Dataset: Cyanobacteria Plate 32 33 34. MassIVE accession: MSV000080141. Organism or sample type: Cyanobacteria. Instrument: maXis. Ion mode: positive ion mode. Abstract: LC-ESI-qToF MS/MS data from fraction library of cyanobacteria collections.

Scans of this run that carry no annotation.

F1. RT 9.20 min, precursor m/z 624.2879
BEGIN PEAKS
269.9380, 33
288.9260, 39
291.9430, 47
292.9182, 47
309.9524, 52
311.9492, 35
331.9547, 86
352.9526, 33
393.9696, 97
394.0124, 56
415.9752, 45
455.9910, 85
457.9758, 52
459.2213, 44
475.9932, 33
476.2271, 44
477.9920, 59
499.2108, 61
504.2517, 44
505.2556, 37
540.0029, 105
545.2513, 116
546.2563, 93
558.0120, 59
573.2599, 91
574.2493, 37
622.0269, 999
624.2902, 89
END PEAKS

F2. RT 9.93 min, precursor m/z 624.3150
BEGIN PEAKS
447.2199, 26
460.2250, 49
461.2309, 68
462.2358, 37
505.2230, 25
533.2565, 25
540.0021, 27
561.2864, 237
562.2885, 190
563.2917, 39
593.2736, 48
594.2803, 23
621.3067, 999
622.0280, 157
622.3091, 699
END PEAKS

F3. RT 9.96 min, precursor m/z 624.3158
BEGIN PEAKS
460.2229, 59
461.2323, 68
462.2397, 46
474.2363, 24
488.2466, 26
505.2200, 27
506.2218, 33
533.2535, 54
534.2546, 26
561.2846, 259
562.2892, 141
563.2908, 53
593.2771, 51
594.2772, 44
621.3074, 999
622.0294, 143
622.3110, 711
624.3171, 23
END PEAKS

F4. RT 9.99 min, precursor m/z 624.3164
BEGIN PEAKS
172.0954, 46
274.9309, 47
349.9594, 47
352.9458, 45
393.9734, 64
435.2599, 40
447.2216, 34
459.2153, 42
460.2238, 62
461.2330, 87
462.2334, 75
473.2271, 63
475.9943, 49
477.9897, 48
491.2126, 44
505.2217, 54
519.2335, 40
533.2585, 69
534.2503, 35
540.0090, 126
558.0179, 38
561.2878, 325
562.2933, 142
593.2739, 81
621.3092, 999
622.0279, 781
622.3104, 605
624.3144, 57
END PEAKS

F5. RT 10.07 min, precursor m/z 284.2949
BEGIN PEAKS
186.1113, 45
284.2938, 999
END PEAKS

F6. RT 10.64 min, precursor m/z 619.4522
BEGIN PEAKS
184.8896, 470
331.9617, 619
351.9640, 484
457.9825, 466
475.9936, 610
477.9852, 524
495.2924, 289
540.0087, 999
558.0167, 353
561.2831, 339
599.4695, 461
619.4580, 615
END PEAKS

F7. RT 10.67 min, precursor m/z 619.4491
BEGIN PEAKS
254.1083, 474
289.9476, 659
291.9414, 519
327.2467, 380
393.9745, 580
395.9621, 480
413.9780, 843
415.9713, 541
455.9917, 608
475.9993, 910
477.9861, 759
495.2925, 614
517.3524, 592
540.0079, 904
540.9962, 407
558.0201, 413
562.2867, 458
617.4354, 642
619.4534, 999
END PEAKS

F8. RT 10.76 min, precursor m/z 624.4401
BEGIN PEAKS
125.9908, 26
212.9130, 28
245.9075, 43
290.9251, 41
349.9691, 28
351.9565, 61
393.9713, 42
413.9730, 28
414.9579, 25
415.9747, 30
455.9740, 29
475.9935, 46
495.2938, 44
496.2966, 31
540.0048, 60
558.0179, 45
621.4332, 999
622.0297, 386
622.4359, 526
624.4399, 24
END PEAKS

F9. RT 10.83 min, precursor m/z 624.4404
BEGIN PEAKS
495.2894, 37
497.2883, 23
540.0067, 25
621.4333, 999
622.0280, 264
622.4359, 660
624.4395, 44
END PEAKS

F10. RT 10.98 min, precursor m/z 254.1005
BEGIN PEAKS
112.0772, 45
172.0971, 999
173.1012, 141
186.1125, 54
187.1125, 35
194.0766, 69
195.0823, 47
252.1126, 26
254.1007, 305
END PEAKS

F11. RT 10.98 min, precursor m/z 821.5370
BEGIN PEAKS
549.3327, 39
821.5381, 999
END PEAKS

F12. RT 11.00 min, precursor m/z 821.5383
BEGIN PEAKS
695.3997, 35
821.5379, 999
END PEAKS
